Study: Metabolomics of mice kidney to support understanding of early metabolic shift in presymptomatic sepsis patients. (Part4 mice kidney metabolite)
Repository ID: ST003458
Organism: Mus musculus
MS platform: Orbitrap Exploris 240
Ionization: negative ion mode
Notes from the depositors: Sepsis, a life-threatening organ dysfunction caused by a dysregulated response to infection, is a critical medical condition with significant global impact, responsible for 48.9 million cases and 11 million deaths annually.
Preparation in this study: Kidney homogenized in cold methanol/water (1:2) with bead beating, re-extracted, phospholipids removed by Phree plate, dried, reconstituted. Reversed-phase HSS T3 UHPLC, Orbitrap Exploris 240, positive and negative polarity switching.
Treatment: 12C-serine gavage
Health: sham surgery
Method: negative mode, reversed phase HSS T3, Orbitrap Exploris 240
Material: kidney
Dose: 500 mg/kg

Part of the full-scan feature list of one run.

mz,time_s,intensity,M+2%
253.051,443,2.5e5,-
371.255,443,9.4e4,-
199.098,443,9.1e4,-
357.196,443,9.1e4,-
255.062,444,9.2e4,-
684.413,445,3.1e5,-
241.039,445,1.6e5,-
241.073,445,1.3e5,-
385.961,445,1.1e5,-
224.027,445,8.5e4,-
225.025,445,6.8e4,-
757.380,445,6.0e4,-
609.398,445,5.8e4,-
287.198,445,3.5e5,-
185.082,445,1.3e5,-
554.393,446,2.0e5,-
251.129,447,6.0e4,-
210.077,447,6.0e4,-
299.026,448,3.7e5,-
300.026,448,8.0e4,-
112.989,448,5.2e4,-
386.230,449,6.8e4,-
165.979,450,2.4e5,-
159.103,450,7.3e4,-
766.884,450,6.2e4,-
435.958,451,8.9e4,-
168.103,451,7.1e4,-
271.155,452,6.3e4,-
655.368,452,6.2e4,-
269.085,452,5.1e4,-
467.182,453,2.0e5,-
440.163,453,1.8e5,-
185.118,453,9.5e4,-
463.169,453,7.9e4,-
420.214,453,6.7e4,-
188.952,453,1.2e5,-
190.949,453,7.3e4,-
144.962,453,6.4e4,-
294.065,453,5.5e4,-
228.161,454,3.0e5,-
269.046,454,1.2e5,-
417.213,455,1.1e5,-
257.176,455,6.9e4,-
733.378,455,5.4e4,-
250.976,455,2.1e5,-
134.988,455,1.0e5,-
287.150,455,8.7e4,-
345.155,456,1.2e5,-
152.035,456,7.6e4,-
159.103,457,6.4e4,-
251.096,458,5.8e4,-
291.070,459,3.0e5,-
221.082,459,1.0e5,-
614.414,459,2.1e5,-
568.408,459,1.9e5,-
682.401,459,1.7e5,-
604.385,459,1.2e5,-
631.404,459,1.2e5,-
462.877,460,1.2e5,-
325.166,460,5.8e4,-
299.198,461,4.4e5,-
413.192,461,6.1e4,-
227.129,461,6.0e4,-
431.229,461,2.6e5,-
329.085,462,1.5e5,-
373.045,462,7.5e4,-
403.954,462,6.3e4,-
415.233,463,7.0e4,-
387.099,463,2.6e5,-
199.134,463,2.1e5,-
173.118,463,1.1e5,-
433.104,463,8.6e4,-
498.784,463,7.2e4,-
515.823,463,5.7e4,-
133.906,463,5.1e4,-
299.044,464,1.7e5,-
315.058,464,1.5e5,-
223.028,464,1.2e5,-
429.050,464,7.6e4,-
342.101,464,6.4e4,-
298.047,464,2.8e5,-
281.027,464,1.4e5,-
405.943,464,6.7e4,-
295.155,464,5.4e4,-
301.166,464,5.2e4,-
529.803,465,2.1e5,-
338.874,465,8.7e4,-
211.134,465,7.5e4,-
133.906,465,5.4e4,-
426.968,466,1.1e5,-
272.187,466,5.7e4,-
416.207,466,5.5e4,-
253.145,467,1.8e5,-
209.155,467,5.3e4,-
459.980,468,1.5e5,-
193.087,468,1.1e5,-
309.173,469,5.2e4,-
396.960,470,3.6e5,-
381.987,470,2.9e5,-
451.969,470,1.5e5,-
321.982,470,1.4e5,-
355.028,470,1.3e5,-
370.003,470,1.2e5,-
363.925,470,1.0e5,-
447.980,470,1.0e5,-
371.958,470,9.1e4,-
427.989,470,8.8e4,-
239.060,470,8.0e4,-
365.922,470,7.0e4,-
622.761,470,5.3e4,-
229.145,471,1.6e5,-
447.134,471,7.4e4,-
315.229,472,7.4e4,-
248.960,472,3.0e5,-
396.891,474,9.5e4,-
420.250,474,2.4e5,-
315.182,474,1.2e5,-
384.161,476,2.3e5,-
198.932,477,6.4e4,-
554.719,477,5.9e4,-
223.134,478,9.4e4,-
472.834,478,4.1e5,-
428.070,478,2.3e5,-
438.098,478,1.9e5,-
407.169,478,1.4e5,-
239.067,478,1.2e5,-
418.041,478,8.5e4,-
435.206,479,1.1e5,-
180.067,479,6.1e4,-
571.321,479,5.8e4,-
452.923,480,5.1e4,-
316.948,480,1.2e5,-
180.900,481,3.9e5,-
239.129,481,3.2e5,-
540.821,481,1.8e5,-
195.139,481,1.1e5,-
608.809,481,1.1e5,-
462.805,481,8.0e4,-
331.249,482,3.2e5,-
473.996,482,1.4e5,-
388.874,482,1.2e5,-
187.861,482,6.8e4,-
463.967,482,5.2e4,-
214.051,482,5.2e4,-
258.916,482,3.5e5,-
429.988,483,1.9e5,-
419.959,483,1.4e5,-
686.752,483,7.1e4,-
194.082,483,7.0e4,-
243.160,484,1.7e5,-
129.976,486,9.8e4,-
660.168,486,8.8e4,-
601.323,486,8.1e4,-
487.994,486,6.2e4,-
119.908,486,3.2e5,-
116.929,486,2.1e5,-
534.781,486,5.5e4,-
380.015,487,2.5e5,-
390.044,487,2.5e5,-
344.038,487,1.4e5,-
334.010,487,1.2e5,-
336.026,487,1.0e5,-
362.049,487,9.1e4,-
346.054,488,1.4e5,-
227.165,488,1.2e5,-
328.904,488,8.4e4,-
471.837,488,6.1e4,-
619.767,488,5.3e4,-
358.841,488,5.1e4,-
411.305,488,1.9e5,-
476.776,488,1.4e5,-
457.311,488,1.0e5,-
473.836,488,6.4e4,-
474.834,489,1.3e5,-
411.881,491,6.3e4,-
223.901,491,7.9e4,-
384.935,491,6.8e4,-
404.846,492,1.3e5,-
688.752,492,6.6e4,-
295.137,492,5.2e4,-
271.893,493,5.4e4,-
482.790,493,1.0e5,-
239.903,493,8.3e4,-
610.809,493,5.1e4,-
326.903,494,3.7e5,-
194.082,494,3.6e5,-
601.762,494,5.3e4,-
352.853,495,4.3e5,-
289.934,495,4.1e5,-
143.936,495,3.7e5,-
169.925,495,3.0e5,-
303.913,495,2.5e5,-
238.937,495,2.3e5,-
158.908,495,2.3e5,-
219.952,495,2.2e5,-
236.929,495,2.1e5,-
91.912,495,1.8e5,-
223.901,495,1.3e5,-
338.874,495,1.1e5,-
488.828,495,9.4e4,-
132.923,495,9.3e4,-
175.962,495,8.8e4,-
125.899,495,8.8e4,-
237.931,495,8.7e4,-
163.978,495,8.6e4,-
228.908,495,8.2e4,-
103.920,495,7.9e4,-
136.902,495,7.6e4,-
93.909,495,7.0e4,-
375.843,495,6.5e4,-
223.951,495,6.5e4,-
281.902,495,6.4e4,-
676.797,495,6.4e4,-
87.925,495,6.3e4,-
262.858,495,5.7e4,-
219.845,495,5.3e4,-
309.857,495,5.3e4,-
593.795,495,5.2e4,-
443.831,495,1.2e5,-
157.900,496,2.5e5,-
191.860,496,7.4e4,-
201.867,496,6.3e4,-
176.875,496,5.3e4,-
86.947,496,5.1e4,-
142.914,497,3.3e5,-
470.978,497,2.2e5,-
186.904,497,1.7e5,-
456.005,497,1.5e5,-
525.988,497,1.3e5,-
192.929,497,1.2e5,-
145.924,497,9.6e4,-
121.905,497,8.9e4,-
437.944,497,7.7e4,-
444.022,497,6.5e4,-
397.138,497,5.9e4,-
618.763,498,1.9e5,-
620.763,498,9.0e4,-
670.780,498,6.3e4,-
526.850,498,5.1e4,-
534.804,499,1.2e5,-
542.822,500,7.6e4,-
592.836,500,7.1e4,-
193.877,501,1.6e5,-
248.887,501,1.1e5,-
123.878,501,9.3e4,-
102.934,501,7.8e4,-
233.861,501,7.7e4,-
205.014,501,5.3e4,-
170.871,503,1.5e5,-
337.861,503,8.5e4,-
271.929,503,7.1e4,-
192.993,503,3.2e5,-
203.906,503,2.4e5,-
149.887,503,1.3e5,-
476.831,504,5.2e4,-
343.260,505,3.0e5,-
602.792,505,9.1e4,-
226.966,505,9.0e4,-
229.874,505,8.9e4,-
180.906,505,7.9e4,-
530.866,505,5.8e4,-
439.888,505,5.7e4,-
253.919,505,1.5e5,-
275.906,505,6.8e4,-
660.824,505,5.4e4,-
328.213,506,1.9e5,-
310.931,506,1.1e5,-
286.052,506,9.1e4,-
312.851,506,5.7e4,-
242.944,507,2.0e5,-
470.838,507,6.5e4,-
394.890,507,4.0e5,-
466.816,507,6.5e4,-
243.890,508,1.5e5,-
299.234,508,1.1e5,-
340.854,508,1.0e5,-
239.067,509,4.0e5,-
378.918,509,1.1e5,-
223.901,509,9.1e4,-
220.896,509,6.5e4,-
205.840,509,2.6e5,-
333.135,510,2.4e5,-
350.125,510,1.8e5,-
401.123,510,1.2e5,-
387.286,510,9.4e4,-
184.856,510,6.9e4,-
479.065,510,6.0e4,-
148.879,511,3.7e5,-
238.875,511,3.2e5,-
207.837,511,2.8e5,-
228.846,511,1.6e5,-
130.937,511,1.4e5,-
163.847,511,1.2e5,-
209.834,511,1.2e5,-
241.914,511,1.1e5,-
517.968,511,1.0e5,-
213.873,511,8.0e4,-
237.873,511,5.5e4,-
226.892,511,1.6e5,-
161.850,511,1.2e5,-
297.827,511,6.4e4,-
523.774,511,5.3e4,-
320.886,512,2.5e5,-
153.900,512,9.1e4,-
151.884,512,5.3e4,-
178.978,512,1.6e5,-
216.864,512,8.1e4,-
511.071,512,6.9e4,-
514.893,512,6.6e4,-
440.886,512,6.5e4,-
365.140,513,1.8e5,-
433.128,513,6.9e4,-
316.801,513,5.4e4,-
446.906,514,6.4e4,-
443.084,514,5.7e4,-
382.130,514,6.1e4,-
349.836,515,1.6e5,-
524.849,515,9.7e4,-
406.847,515,5.2e4,-
195.874,516,7.0e4,-
212.911,516,1.5e5,-
129.867,516,1.4e5,-
163.897,516,1.4e5,-
159.897,516,1.2e5,-
200.859,516,1.1e5,-
183.856,516,9.4e4,-
792.690,516,9.0e4,-
312.836,516,8.9e4,-
533.774,516,7.7e4,-
511.793,516,7.2e4,-
174.926,516,6.2e4,-
259.872,516,5.2e4,-
233.155,517,6.9e4,-
536.805,517,5.4e4,-
511.827,518,5.4e4,-
219.863,518,1.4e5,-
304.909,518,1.0e5,-
214.867,519,1.4e5,-
102.934,519,7.4e4,-
180.973,520,3.9e5,-
203.886,520,2.3e5,-
245.887,520,6.6e4,-
508.875,520,5.4e4,-
248.904,520,3.3e5,-
307.856,520,3.0e5,-
279.905,520,2.5e5,-
123.902,520,2.2e5,-
219.951,520,1.5e5,-
521.774,520,1.3e5,-
223.901,520,1.2e5,-
338.874,520,1.2e5,-
114.918,520,1.1e5,-
230.843,520,1.1e5,-
293.885,520,1.0e5,-
371.901,520,9.0e4,-
247.902,520,8.9e4,-
106.944,520,8.9e4,-
209.923,520,7.7e4,-
194.924,520,7.6e4,-
316.875,520,7.1e4,-
556.816,520,6.9e4,-
190.934,520,6.7e4,-
589.761,520,6.5e4,-
465.787,520,6.2e4,-
176.909,520,6.2e4,-
453.786,520,6.0e4,-
165.933,520,5.9e4,-
446.161,520,5.7e4,-
197.902,520,5.4e4,-
174.908,520,5.2e4,-
486.786,520,5.1e4,-
263.866,520,5.1e4,-
313.238,521,2.7e5,-
235.858,521,5.7e4,-
294.954,521,5.2e4,-
326.830,522,2.5e5,-
448.132,522,8.7e4,-
458.161,522,8.1e4,-
484.789,522,7.9e4,-
384.861,522,6.8e4,-
362.941,522,5.7e4,-
159.916,522,1.3e5,-
240.872,523,1.1e5,-
138.907,523,1.0e5,-
197.890,523,9.7e4,-
302.912,523,5.2e4,-
150.877,524,1.4e5,-
193.857,524,7.0e4,-
92.920,524,5.5e4,-
292.869,524,5.3e4,-
201.889,524,3.9e5,-
529.803,524,3.8e5,-
252.916,524,3.7e5,-
233.930,524,3.0e5,-
238.937,524,2.4e5,-
338.874,524,2.3e5,-
420.841,524,2.2e5,-
133.907,524,1.9e5,-
219.952,524,1.9e5,-
131.952,524,1.8e5,-
